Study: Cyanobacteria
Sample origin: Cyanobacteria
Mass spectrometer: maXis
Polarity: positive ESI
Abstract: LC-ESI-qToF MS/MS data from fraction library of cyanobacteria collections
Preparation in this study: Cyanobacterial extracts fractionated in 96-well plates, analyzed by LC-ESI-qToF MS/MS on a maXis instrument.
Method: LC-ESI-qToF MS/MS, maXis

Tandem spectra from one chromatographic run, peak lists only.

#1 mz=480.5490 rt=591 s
major, 40-100%: [480.548]
minor, 0-10%: [169.047; 270.314; 329.253; 357.694; 359.288; 415.021; 441.312; 445.354; 463.127; 463.435; 477.256; 477.319; 478.797]

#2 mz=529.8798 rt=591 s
major, 40-100%: [211.168; 221.137; 289.159; 363.916; 389.128; 392.271; 421.240; 461.283; 465.189; 465.258; 496.296; 521.372; 521.859; 527.328]

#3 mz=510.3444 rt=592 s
major, 40-100%: [508.579; 510.344]
minor, 0-10%: [177.120; 188.096; 226.948; 297.216; 308.879; 368.288; 371.159; 373.210; 441.337; 471.096; 499.855; 507.368; 507.523; 507.868; 508.370; 508.689]

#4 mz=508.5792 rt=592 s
major, 40-100%: [508.579]
moderate, 10-40%: [177.119; 442.863; 471.093; 498.333; 499.346; 506.282]
minor, 0-10%: [178.113; 259.165; 270.294; 283.173; 320.179; 373.216; 382.190; 465.361; 499.853; 505.319; 506.568]

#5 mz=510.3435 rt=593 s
major, 40-100%: [508.577; 510.345]
moderate, 10-40%: [507.368; 508.370]
minor, 0-10%: [172.943; 210.118; 226.955; 262.882; 270.321; 306.898; 375.226; 441.337; 465.181; 471.797; 476.296; 492.553; 499.841; 500.346]

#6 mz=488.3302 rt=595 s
major, 40-100%: [488.334]
moderate, 10-40%: [287.973; 308.154; 352.802; 436.340; 477.330; 478.344; 485.357; 486.506]
minor, 0-10%: [226.949; 352.892; 354.887; 401.338; 406.262; 486.382]

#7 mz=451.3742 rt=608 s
major, 40-100%: [451.375]
moderate, 10-40%: [437.339]
minor, 0-10%: [200.206; 200.854; 222.246; 259.040; 368.819; 382.290; 385.172; 434.472; 449.223; 449.261]

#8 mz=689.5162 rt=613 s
major, 40-100%: [689.513]
moderate, 10-40%: [203.077; 226.950; 263.127; 430.936; 620.933]
minor, 0-10%: [52.001; 145.062; 284.299; 339.820; 374.271; 447.772; 577.950; 602.415; 656.930; 658.405; 686.465; 687.472]

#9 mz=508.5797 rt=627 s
major, 40-100%: [508.579]
minor, 0-10%: [190.913; 206.975; 215.094; 226.954; 230.039; 254.283; 256.302; 263.131; 298.848; 304.882; 308.907; 347.858; 371.158; 453.778; 482.235; 492.535; 506.564]

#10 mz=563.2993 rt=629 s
major, 40-100%: [563.299]
moderate, 10-40%: [158.964; 226.953; 294.938; 362.925; 430.916; 434.201; 434.238; 435.252; 436.256; 447.218; 448.221; 448.257; 461.229; 535.273; 535.305]
minor, 0-10%: [507.273; 534.262]

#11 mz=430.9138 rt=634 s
major, 40-100%: [226.952]
moderate, 10-40%: [158.963; 252.875]
minor, 0-10%: [107.092; 127.110; 135.051; 159.970; 169.091; 227.956; 243.036; 273.251; 314.853; 318.876; 320.685; 320.869; 362.929; 412.365; 429.376]

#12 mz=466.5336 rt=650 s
major, 40-100%: [466.534]
minor, 0-10%: [111.118; 158.962; 184.886; 199.173; 226.954; 226.985; 242.301; 296.293; 351.200; 367.250; 406.791; 423.052; 430.928; 462.827; 463.286; 464.311; 464.522]

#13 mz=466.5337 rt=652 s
major, 40-100%: [466.535]
minor, 0-10%: [137.135; 157.100; 158.964; 159.967; 226.950; 239.160; 271.326; 294.945; 352.792; 357.156; 385.227; 411.768; 463.200; 463.375; 464.254; 464.293; 464.529]

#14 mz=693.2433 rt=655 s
major, 40-100%: [693.240]
moderate, 10-40%: [226.954; 311.296; 420.811; 511.212; 547.244; 576.262; 613.281; 633.220; 635.219; 691.464]
minor, 0-10%: [352.807; 354.033; 420.881; 456.843; 487.304; 559.273; 675.238]

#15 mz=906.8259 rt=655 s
major, 40-100%: [226.950]
moderate, 10-40%: [158.963; 227.951; 294.952; 362.928; 430.916; 494.550; 498.910; 566.890; 634.874; 702.863; 770.842]
minor, 0-10%: [389.866; 442.297; 442.877; 596.368; 634.922; 813.179]

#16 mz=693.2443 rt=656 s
major, 40-100%: [693.243]
moderate, 10-40%: [226.952; 691.463]
minor, 0-10%: [362.923; 420.786; 420.881; 422.878; 430.912; 488.879; 554.377; 593.276; 598.085; 612.224; 633.230; 634.231; 635.224; 689.759; 690.784]

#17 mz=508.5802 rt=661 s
major, 40-100%: [508.579]
minor, 0-10%: [146.121; 177.127; 184.897; 186.212; 226.954; 243.945; 256.302; 280.300; 284.319; 305.884; 306.888; 307.881; 439.155; 471.115; 505.243; 506.531; 506.566]

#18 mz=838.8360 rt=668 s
major, 40-100%: [226.950]
moderate, 10-40%: [430.919; 566.890; 634.868; 702.864]
minor, 0-10%: [120.094; 184.892; 294.936; 362.924; 498.892; 531.860; 541.112; 583.880; 599.859; 641.358; 705.647; 770.849; 796.781]

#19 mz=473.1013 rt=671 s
major, 40-100%: [471.106; 473.103]
moderate, 10-40%: [116.050; 172.115; 200.947; 226.950; 251.048; 471.335]
minor, 0-10%: [105.019; 173.119; 204.085; 245.982; 277.939; 336.921; 339.048; 351.110; 470.282; 470.336]

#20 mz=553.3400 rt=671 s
major, 40-100%: [497.277]
moderate, 10-40%: [498.282; 553.341]
minor, 0-10%: [214.251; 226.953; 254.238; 254.284; 353.935; 362.956; 416.991; 441.218; 442.219; 489.781; 499.286; 500.274; 513.914; 550.373; 550.625]

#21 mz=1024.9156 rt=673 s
major, 40-100%: [494.565]
moderate, 10-40%: [226.953; 495.566; 496.574; 1024.926]
minor, 0-10%: [243.941; 254.156; 282.888; 336.928; 362.926; 423.830; 495.929; 509.574; 513.215; 660.828; 856.303; 944.315; 974.758]

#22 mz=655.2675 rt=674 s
major, 40-100%: [595.241; 655.264]
moderate, 10-40%: [158.964; 172.117; 258.918; 430.907; 475.263; 494.184; 559.269; 560.279; 596.247; 597.236; 619.292; 620.297; 627.248; 652.653]
minor, 0-10%: [307.131; 541.200]

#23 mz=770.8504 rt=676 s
major, 40-100%: [158.961; 226.950; 430.916; 634.883]
moderate, 10-40%: [125.134; 362.925; 498.899; 566.887; 567.881]
minor, 0-10%: [111.118; 158.917; 216.916; 284.091; 292.959; 319.233; 417.295; 566.946; 688.897]

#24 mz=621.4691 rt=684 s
major, 40-100%: [621.470]
moderate, 10-40%: [619.438]
minor, 0-10%: [139.036; 158.963; 198.049; 207.104; 211.051; 212.846; 226.954; 335.258; 340.355; 349.003; 351.241; 394.260; 407.284; 477.354; 478.365; 619.503]

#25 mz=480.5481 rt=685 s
major, 40-100%: [480.550]
minor, 0-10%: [149.025; 226.954; 242.282; 243.935; 254.276; 256.275; 338.893; 381.304; 383.238; 439.339; 440.140; 442.310; 448.080; 477.300; 478.304; 478.498; 478.547]

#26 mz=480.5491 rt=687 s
major, 40-100%: [480.550]
minor, 0-10%: [226.084; 226.946; 228.268; 242.285; 243.933; 255.296; 256.254; 371.162; 413.062; 439.147; 441.127; 447.074; 452.163; 464.495; 478.376]

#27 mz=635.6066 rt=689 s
major, 40-100%: [226.952; 362.929; 430.913; 635.606]
moderate, 10-40%: [158.964; 431.917; 498.902; 499.898; 537.562; 566.889]
minor, 0-10%: [142.939; 292.952; 294.938; 384.982; 569.855; 598.884; 633.431; 633.502]

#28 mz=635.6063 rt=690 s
major, 40-100%: [362.927; 430.913; 635.606]
moderate, 10-40%: [158.963; 226.951; 227.955; 363.930; 498.895; 633.421]
minor, 0-10%: [294.936; 295.940; 520.541; 537.564; 566.889; 598.403; 632.439; 633.467; 633.939]

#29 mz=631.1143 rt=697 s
major, 40-100%: [226.951; 430.917]
moderate, 10-40%: [98.057; 158.963; 294.931; 362.928; 494.829; 498.899; 514.808; 537.576; 564.421; 626.545; 631.113]
minor, 0-10%: [295.944; 410.868; 420.836; 452.523; 598.372]

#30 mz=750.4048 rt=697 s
major, 40-100%: [709.381; 710.382; 711.378]
moderate, 10-40%: [712.382]
minor, 0-10%: [226.953; 362.928; 494.562; 566.880; 693.348; 713.380; 746.848; 747.851]

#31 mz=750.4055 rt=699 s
major, 40-100%: [709.379; 710.383; 711.378]
moderate, 10-40%: [712.382]
minor, 0-10%: [226.951; 362.927; 430.917; 693.346; 694.342; 713.389; 747.844]

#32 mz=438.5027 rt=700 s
major, 40-100%: [438.503]
moderate, 10-40%: [293.184]
minor, 0-10%: [227.958; 356.964; 371.157; 372.164; 373.155; 436.367]

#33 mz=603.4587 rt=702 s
major, 40-100%: [603.460]
moderate, 10-40%: [226.952; 601.454; 601.519]
minor, 0-10%: [158.965; 177.113; 192.111; 232.144; 291.190; 362.927; 401.954; 430.913; 432.905; 523.615; 535.934; 564.607; 595.916; 600.868]

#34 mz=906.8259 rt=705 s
major, 40-100%: [226.951]
moderate, 10-40%: [158.962; 227.955; 362.924; 430.913; 566.885; 634.880; 702.858; 770.843]
minor, 0-10%: [363.943; 369.186; 449.286; 494.555; 565.253; 567.244; 567.894; 902.753; 903.560]

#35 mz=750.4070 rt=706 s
major, 40-100%: [709.381; 710.383; 711.381]
moderate, 10-40%: [712.382]
minor, 0-10%: [713.384]

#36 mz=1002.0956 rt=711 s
major, 40-100%: [226.952; 494.568; 495.569]
moderate, 10-40%: [227.956; 268.997; 362.928; 430.910; 466.536; 496.578]
minor, 0-10%: [90.978; 183.078; 231.158; 499.751; 508.552; 521.187; 702.869; 839.878; 908.941]

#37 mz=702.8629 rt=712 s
major, 40-100%: [226.951; 289.100; 430.914]
moderate, 10-40%: [147.117; 158.965; 290.097; 345.161; 362.927; 498.898; 566.895]
minor, 0-10%: [93.893; 229.038; 361.136; 401.231; 431.917; 495.201; 567.894; 699.974]

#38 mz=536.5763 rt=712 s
major, 40-100%: [536.575]
moderate, 10-40%: [158.959; 492.547; 533.337; 534.544]
minor, 0-10%: [188.107; 226.954; 227.264; 254.284; 268.035; 281.274; 284.289; 362.206; 362.915; 400.991; 421.073; 533.831; 534.586]

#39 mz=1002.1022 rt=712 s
major, 40-100%: [494.565]
moderate, 10-40%: [226.952; 362.923; 430.918; 466.533; 495.567; 702.869]
minor, 0-10%: [148.954; 158.964; 317.918; 422.013; 444.233; 463.281; 465.228; 491.135; 556.798; 770.838; 975.069]

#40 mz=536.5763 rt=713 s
major, 40-100%: [536.576]
moderate, 10-40%: [282.318; 284.294; 466.357; 492.547; 533.329; 533.836; 534.628]
minor, 0-10%: [158.967; 162.939; 226.951; 283.320; 298.321; 362.922; 493.554; 521.613; 533.575; 534.317]

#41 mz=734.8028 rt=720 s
major, 40-100%: [226.951; 430.914]
moderate, 10-40%: [158.962; 217.121; 294.900; 362.928; 420.224; 422.487; 494.556; 566.882]
minor, 0-10%: [118.072; 133.101; 247.821; 256.270; 294.946; 301.216; 352.806; 498.897]

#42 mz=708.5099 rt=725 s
major, 40-100%: [495.265; 551.327; 663.455; 664.456; 708.511]
moderate, 10-40%: [226.956; 383.137; 439.206; 440.208; 496.267; 552.328; 607.386; 608.395; 665.463; 706.505]
minor, 0-10%: [406.177; 497.271; 705.485]

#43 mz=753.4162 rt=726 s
major, 40-100%: [685.434; 709.382; 710.384; 711.375]
moderate, 10-40%: [226.947; 686.438; 687.442; 712.381]
minor, 0-10%: [134.999; 158.961; 362.938; 447.916; 688.434; 693.333; 694.360; 709.119; 713.377; 753.420]

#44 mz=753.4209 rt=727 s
major, 40-100%: [685.433; 709.381]
moderate, 10-40%: [686.434; 687.443; 710.380; 711.380; 712.384; 753.411]
minor, 0-10%: [135.008; 226.955; 362.922; 430.917; 447.895; 566.891; 634.882; 693.343; 750.489; 751.513]

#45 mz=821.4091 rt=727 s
major, 40-100%: [685.434; 686.439]
moderate, 10-40%: [161.111; 226.952; 687.444]
minor, 0-10%: [158.963; 162.150; 216.916; 228.960; 269.830; 298.920; 362.949; 527.329; 545.872; 546.486; 551.368; 566.884; 614.801]

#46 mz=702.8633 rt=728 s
major, 40-100%: [226.951; 430.913]
moderate, 10-40%: [158.964; 362.926; 363.930; 431.907; 432.915; 495.265; 498.896; 551.330; 566.892; 663.454; 685.430]
minor, 0-10%: [227.955; 294.945; 386.975; 401.231; 631.507]

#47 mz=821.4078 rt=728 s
major, 40-100%: [685.433; 686.439]
moderate, 10-40%: [161.108; 226.953]
minor, 0-10%: [146.080; 158.964; 159.090; 163.125; 164.143; 294.939; 404.923; 452.307; 515.888; 515.924; 634.887; 687.432; 753.507; 754.409]

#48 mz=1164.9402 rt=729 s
major, 40-100%: [685.438]
moderate, 10-40%: [226.950; 362.922; 430.917; 498.898; 686.439; 687.442]
minor, 0-10%: [158.964; 228.960; 352.902; 495.567; 497.214; 499.891; 508.552; 508.589; 751.722; 762.840; 1085.276]

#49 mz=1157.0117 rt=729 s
major, 40-100%: [494.568]
moderate, 10-40%: [226.954; 294.942; 495.571; 685.438; 1157.011]
minor, 0-10%: [158.965; 269.997; 362.929; 494.714; 496.566; 498.899; 499.898; 515.893; 662.825; 686.442; 1038.273; 1084.824]

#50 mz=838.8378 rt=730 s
major, 40-100%: [226.950]
moderate, 10-40%: [158.966; 179.153; 362.925; 430.913; 498.902; 566.887; 567.902; 634.872; 635.869; 702.862]
minor, 0-10%: [162.987; 227.249; 294.932; 396.742; 703.855; 704.888; 767.497]

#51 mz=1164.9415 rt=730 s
major, 40-100%: [685.434]
moderate, 10-40%: [226.951; 362.932; 498.899; 566.878; 686.433; 687.446; 696.639; 1164.948]
minor, 0-10%: [75.034; 353.995; 430.907; 464.232; 509.578; 660.910; 804.851; 841.256; 1034.773]

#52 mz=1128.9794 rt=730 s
major, 40-100%: [466.533]
moderate, 10-40%: [226.952; 362.921; 467.537; 468.537; 1128.964]
minor, 0-10%: [243.945; 353.101; 430.912; 448.914; 464.241; 468.435; 470.143; 487.102; 566.899; 770.852; 795.606; 906.817]

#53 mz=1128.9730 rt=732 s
major, 40-100%: [466.533]
moderate, 10-40%: [226.951; 467.536; 468.538; 1128.984]
minor, 0-10%: [158.964; 207.035; 363.939; 422.879; 447.907; 449.036; 462.300; 469.532; 490.878; 515.901; 592.800; 770.919; 1020.366]

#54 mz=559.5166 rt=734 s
major, 40-100%: [559.518]
moderate, 10-40%: [226.950; 288.924; 557.101]
minor, 0-10%: [118.971; 158.964; 218.911; 220.935; 285.980; 286.896; 352.803; 354.894; 356.909; 362.934; 424.901; 552.574; 555.845; 557.405]

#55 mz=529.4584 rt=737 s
major, 40-100%: [251.162; 529.459]
moderate, 10-40%: [226.952]
minor, 0-10%: [108.849; 158.961; 227.951; 252.164; 286.987; 362.934; 420.893; 426.941; 462.973; 487.313; 488.477; 497.334; 526.312; 526.818; 527.323]

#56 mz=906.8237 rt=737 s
major, 40-100%: [226.951; 362.925; 430.914]
moderate, 10-40%: [158.961; 227.956; 228.958; 294.935; 498.899; 566.889; 595.241; 634.877; 702.862; 770.852; 838.823]
minor, 0-10%: [351.073; 490.888; 565.260; 635.870]

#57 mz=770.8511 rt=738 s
major, 40-100%: [226.951; 430.913; 498.902; 566.889]
moderate, 10-40%: [108.080; 158.965; 263.129; 362.930; 431.924; 634.872; 635.888; 702.865]
minor, 0-10%: [219.061; 225.949; 245.274; 264.129; 564.990; 664.455]

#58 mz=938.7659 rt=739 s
major, 40-100%: [226.950]
moderate, 10-40%: [135.078; 158.959; 362.929; 430.914; 498.901; 519.234; 634.867; 702.868; 804.874; 872.799; 936.677]
minor, 0-10%: [57.987; 158.976; 516.715; 546.267; 608.891; 672.818]

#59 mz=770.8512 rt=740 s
major, 40-100%: [226.952; 498.901]
moderate, 10-40%: [158.964; 227.950; 263.125; 362.925; 430.912; 566.887; 634.872; 770.851]
minor, 0-10%: [108.076; 228.960; 235.132; 294.935; 432.942; 500.922; 634.967; 702.857]

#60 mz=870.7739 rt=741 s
major, 40-100%: [226.952; 430.916; 566.885]
moderate, 10-40%: [158.965; 294.945; 354.906; 362.927; 375.034; 431.913; 498.903; 499.909; 594.297; 702.860; 770.844; 811.307; 867.564]
minor, 0-10%: [734.680; 838.818]
